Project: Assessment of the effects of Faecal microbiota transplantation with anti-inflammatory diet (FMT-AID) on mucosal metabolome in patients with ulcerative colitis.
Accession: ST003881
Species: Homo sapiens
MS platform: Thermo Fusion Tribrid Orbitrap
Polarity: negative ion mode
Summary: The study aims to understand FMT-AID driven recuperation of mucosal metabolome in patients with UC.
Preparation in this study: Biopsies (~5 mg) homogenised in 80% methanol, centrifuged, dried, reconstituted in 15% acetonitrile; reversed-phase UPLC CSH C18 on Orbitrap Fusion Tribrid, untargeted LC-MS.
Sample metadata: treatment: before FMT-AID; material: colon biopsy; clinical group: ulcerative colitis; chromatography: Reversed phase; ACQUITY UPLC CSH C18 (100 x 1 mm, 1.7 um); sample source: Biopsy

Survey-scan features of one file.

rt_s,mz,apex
499,332.9687,1.3e4
499,277.0121,1.3e4
499,189.1133,1.3e4
499,192.7563,1.1e4
499,346.9844,1.0e4
500,278.0284,1.1e5
500,193.0455,8.1e4
500,193.0209,6.5e4
500,397.0131,4.5e4
500,340.9815,4.4e4
500,458.9836,2.9e4
500,193.0825,2.8e4
500,511.2565,2.2e4
500,321.9788,2.0e4
500,338.9811,2.0e4
500,193.0410,1.8e4
500,231.1240,1.7e4
500,342.9769,1.7e4
500,379.0086,1.5e4
500,305.0645,1.4e4
500,591.3194,1.4e4
500,379.9843,1.4e4
500,318.9969,1.2e4
500,172.0615,5.5e3
502,432.1813,3.2e4
502,823.4370,3.0e4
502,515.2185,2.3e4
502,526.9712,2.0e4
502,287.1502,1.4e4
502,239.0566,9.1e3
502,353.0645,7.8e3
504,209.0796,9.4e4
504,400.1914,4.3e4
504,337.1231,3.9e4
504,91.0132,3.8e4
504,593.3351,2.7e4
504,237.1134,2.2e4
504,355.1036,1.6e4
504,465.0006,1.5e4
504,164.0434,7.1e3
504,229.0120,7.0e3
506,266.0362,3.1e4
506,277.0672,1.8e4
506,93.0344,1.6e4
506,222.0773,1.2e4
506,203.4988,9.8e3
507,171.1026,7.1e4
507,243.1239,4.2e4
507,259.0977,1.9e4
507,333.0288,1.9e4
507,100.9350,6.9e3
509,452.1500,4.1e4
509,851.4090,3.4e4
509,814.3849,2.8e4
509,211.0976,2.5e4
509,205.0119,2.2e4
509,385.0932,1.7e4
509,289.1295,1.6e4
509,222.0021,1.5e4
509,295.1189,1.5e4
509,203.1289,1.2e4
509,252.0387,7.5e3
511,202.9971,5.1e4
511,91.0133,3.9e4
511,188.9863,3.0e4
511,245.1396,2.5e4
511,706.3063,1.6e4
511,558.2783,1.5e4
511,337.0503,1.2e4
511,345.2285,1.1e4
511,251.0309,9.4e3
511,341.1033,8.7e3
511,171.9469,8.0e3
511,259.1189,6.4e3
513,385.6651,1.4e4
513,469.2097,1.4e4
513,224.0024,7.9e3
513,147.0662,6.0e3
515,253.0508,9.1e4
515,772.3378,8.3e4
515,289.1658,3.3e4
515,317.1508,2.8e4
515,677.3413,2.7e4
515,267.1240,1.9e4
515,231.1239,1.5e4
515,130.9288,1.2e4
515,255.1240,1.1e4
515,177.0557,1.1e4
515,167.0713,8.4e3
515,85.0293,8.3e3
515,153.0556,7.9e3
515,178.9574,7.7e3
515,273.1710,7.6e3
516,199.0976,6.8e4
516,364.1251,3.1e4
516,360.2394,2.2e4
516,231.1603,1.9e4
516,286.0947,1.7e4
516,233.0573,1.5e4
516,178.0145,1.5e4
